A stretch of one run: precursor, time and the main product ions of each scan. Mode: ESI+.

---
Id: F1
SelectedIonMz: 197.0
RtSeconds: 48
ions:
  - [135.0, 100]
  - [79.0, 48]
  - [153.0, 40]
  - [102.9, 27]
  - [139.0, 27]
  - [139.0, 18]
  - [197.0, 18]
  - [79.0, 17]
  - [109.0, 16]
  - [81.1, 14]
  - [121.0, 14]
  - [74.2, 14]
  - [89.9, 13]
  - [146.0, 13]
  - [128.0, 13]
  - [121.9, 12]
  - [170.9, 11]
  - [197.1, 11]
  - [90.9, 10]
  - [156.0, 10]
  - [175.0, 10]
  - [136.9, 9]
  - [171.0, 9]
  - [118.9, 8]
  - [186.9, 7]
  - [118.9, 6]
  - [134.9, 6]
  - [140.8, 5]

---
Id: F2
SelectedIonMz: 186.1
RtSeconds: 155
ions:
  - [79.0, 100]
  - [95.0, 45]
  - [144.0, 31]
  - [97.0, 25]
  - [127.1, 21]
  - [115.1, 20]
  - [113.0, 18]
  - [163.1, 16]
  - [169.0, 15]
  - [123.0, 14]
  - [79.1, 14]
  - [97.0, 13]
  - [123.0, 13]
  - [99.0, 12]
  - [75.0, 11]
  - [103.9, 11]
  - [159.0, 10]
  - [126.9, 10]
  - [145.1, 9]
  - [90.9, 9]
  - [79.1, 8]
  - [99.0, 8]
  - [76.7, 7]
  - [90.9, 7]
  - [80.0, 7]
  - [134.9, 6]
  - [77.0, 5]

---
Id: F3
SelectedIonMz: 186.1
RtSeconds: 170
ions:
  - [79.0, 100]
  - [97.0, 28]
  - [81.0, 12]
  - [156.0, 12]
  - [163.1, 10]
  - [124.7, 9]
  - [90.9, 9]
  - [77.0, 8]
  - [80.0, 8]
  - [149.1, 8]
  - [75.0, 7]
  - [117.0, 7]
  - [159.0, 7]
  - [171.9, 6]
  - [133.1, 6]
  - [127.1, 6]
  - [156.1, 6]
  - [87.0, 6]
  - [171.9, 6]
  - [135.0, 5]
  - [168.0, 5]
  - [99.0, 5]
  - [95.0, 5]
  - [169.0, 5]
  - [115.1, 4]
  - [129.9, 3]
  - [144.0, 3]

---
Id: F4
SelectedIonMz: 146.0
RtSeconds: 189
ions:
  - [96.5, 100]
  - [87.5, 44]
  - [93.4, 13]
  - [104.0, 11]
  - [97.0, 11]
  - [108.5, 9]
  - [84.2, 9]
  - [122.0, 9]
  - [96.0, 8]
  - [116.0, 8]
  - [124.1, 8]
  - [86.0, 6]
  - [142.9, 6]
  - [90.0, 5]

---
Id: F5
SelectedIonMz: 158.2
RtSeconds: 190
ions:
  - [96.5, 100]
  - [87.5, 56]
  - [95.0, 49]
  - [97.0, 23]
  - [96.0, 16]
  - [158.2, 15]
  - [86.0, 13]
  - [104.0, 13]
  - [107.0, 12]
  - [88.5, 12]
  - [97.5, 11]
  - [102.1, 10]
  - [79.0, 9]
  - [108.5, 9]
  - [74.0, 8]
  - [87.6, 7]
  - [81.0, 7]
  - [116.0, 7]
  - [80.0, 7]
  - [73.0, 6]
  - [78.5, 6]
  - [87.0, 6]
  - [74.4, 6]
  - [117.5, 5]
  - [94.9, 4]
  - [89.0, 4]
  - [120.9, 4]
  - [95.1, 4]
  - [88.3, 4]
  - [78.0, 3]
  - [144.0, 3]
  - [94.9, 3]
  - [79.0, 3]
  - [79.6, 2]

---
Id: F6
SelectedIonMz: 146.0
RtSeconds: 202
ions:
  - [96.5, 100]
  - [87.5, 32]
  - [95.0, 26]
  - [117.5, 25]
  - [78.5, 22]
  - [104.0, 20]
  - [96.0, 16]
  - [97.0, 10]
  - [98.5, 9]
  - [70.0, 8]
  - [108.5, 7]
  - [90.9, 6]
  - [124.0, 6]
  - [127.0, 6]
  - [87.9, 6]
  - [71.0, 5]
  - [125.0, 4]
  - [129.1, 4]
  - [89.7, 3]
  - [98.1, 3]

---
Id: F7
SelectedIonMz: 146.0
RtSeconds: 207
ions:
  - [95.0, 100]
  - [96.5, 46]
  - [87.5, 28]
  - [87.0, 17]
  - [96.5, 16]
  - [128.0, 14]
  - [96.0, 13]
  - [104.0, 13]
  - [78.5, 12]
  - [94.8, 10]
  - [99.0, 10]
  - [117.5, 8]
  - [95.8, 6]
  - [94.9, 5]

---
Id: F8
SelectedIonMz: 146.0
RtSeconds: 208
ions:
  - [96.5, 100]
  - [99.0, 19]
  - [87.5, 17]
  - [116.1, 12]
  - [117.5, 12]
  - [104.0, 11]
  - [137.0, 11]
  - [96.0, 10]
  - [78.5, 9]
  - [95.0, 7]
  - [87.0, 7]
  - [100.9, 7]
  - [134.9, 6]
  - [72.9, 6]
  - [134.0, 6]
  - [81.0, 5]

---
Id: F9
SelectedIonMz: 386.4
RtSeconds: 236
ions:
  - [386.4, 100]
  - [246.2, 18]
  - [228.2, 7]
  - [88.1, 7]
  - [184.2, 3]
  - [247.2, 3]
  - [214.2, 2]
  - [70.1, 2]
  - [345.2, 2]
  - [202.2, 2]
  - [242.8, 2]
  - [244.2, 2]
  - [202.3, 2]
  - [342.4, 1]
  - [343.4, 1]
  - [229.2, 1]
  - [386.1, 1]
  - [106.1, 1]
  - [204.0, 1]
  - [85.1, 1]
  - [102.1, 1]
  - [310.3, 1]
  - [386.5, 1]
  - [185.2, 1]
  - [384.7, 1]
  - [199.2, 1]
  - [215.0, 1]
  - [226.2, 1]
  - [153.0, 1]
  - [386.3, 1]
  - [249.0, 1]
  - [310.3, 1]
  - [298.3, 1]
  - [169.0, 1]
  - [280.9, 1]
  - [207.0, 1]

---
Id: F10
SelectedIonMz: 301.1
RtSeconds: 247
ions:
  - [301.1, 100]
  - [155.0, 11]
  - [245.1, 10]
  - [180.0, 8]
  - [167.1, 8]
  - [118.9, 8]
  - [123.1, 8]
  - [184.9, 6]
  - [183.0, 6]
  - [162.0, 5]
  - [149.1, 5]
  - [153.0, 5]
  - [138.0, 4]
  - [147.0, 4]
  - [231.8, 3]
  - [115.0, 3]

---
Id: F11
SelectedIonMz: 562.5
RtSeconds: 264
ions:
  - [562.5, 100]
  - [544.5, 11]
  - [526.5, 6]
  - [95.1, 6]
  - [137.1, 5]
  - [135.1, 4]
  - [109.1, 4]
  - [545.5, 4]
  - [161.1, 3]
  - [163.1, 3]
  - [93.1, 3]
  - [123.1, 3]
  - [235.2, 3]
  - [159.1, 3]
  - [191.2, 2]
  - [252.2, 2]
  - [527.5, 2]
  - [129.1, 2]
  - [121.1, 2]
  - [102.1, 2]
  - [133.1, 2]
  - [97.1, 2]
  - [119.1, 2]
  - [149.1, 2]
  - [128.1, 2]
  - [107.1, 2]
  - [187.2, 2]
  - [124.1, 2]
  - [189.2, 1]
  - [338.3, 1]
  - [320.3, 1]
  - [273.2, 1]
  - [536.8, 1]
  - [334.3, 1]
  - [173.1, 1]
  - [419.8, 1]

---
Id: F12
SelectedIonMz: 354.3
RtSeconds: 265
ions:
  - [313.3, 100]
  - [331.3, 64]
  - [79.0, 50]
  - [131.1, 49]
  - [331.3, 47]
  - [99.1, 41]
  - [97.0, 38]
  - [129.1, 36]
  - [103.1, 35]
  - [93.0, 31]
  - [73.0, 30]
  - [111.1, 26]
  - [77.0, 24]
  - [243.2, 22]
  - [133.1, 21]
  - [97.0, 20]
  - [70.2, 20]
  - [160.1, 19]
  - [71.0, 18]
  - [229.2, 17]
  - [77.0, 17]
  - [354.4, 16]
  - [147.1, 16]
  - [101.3, 16]
  - [350.0, 16]
  - [117.1, 14]
  - [133.0, 13]
  - [295.3, 12]
  - [83.1, 12]
  - [259.0, 12]
  - [349.3, 12]
  - [129.0, 11]
  - [334.4, 11]
  - [85.0, 11]
  - [109.1, 10]
  - [348.9, 10]

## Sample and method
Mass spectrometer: Maxis II HD Bruker q-TOF
Run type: blank
Project: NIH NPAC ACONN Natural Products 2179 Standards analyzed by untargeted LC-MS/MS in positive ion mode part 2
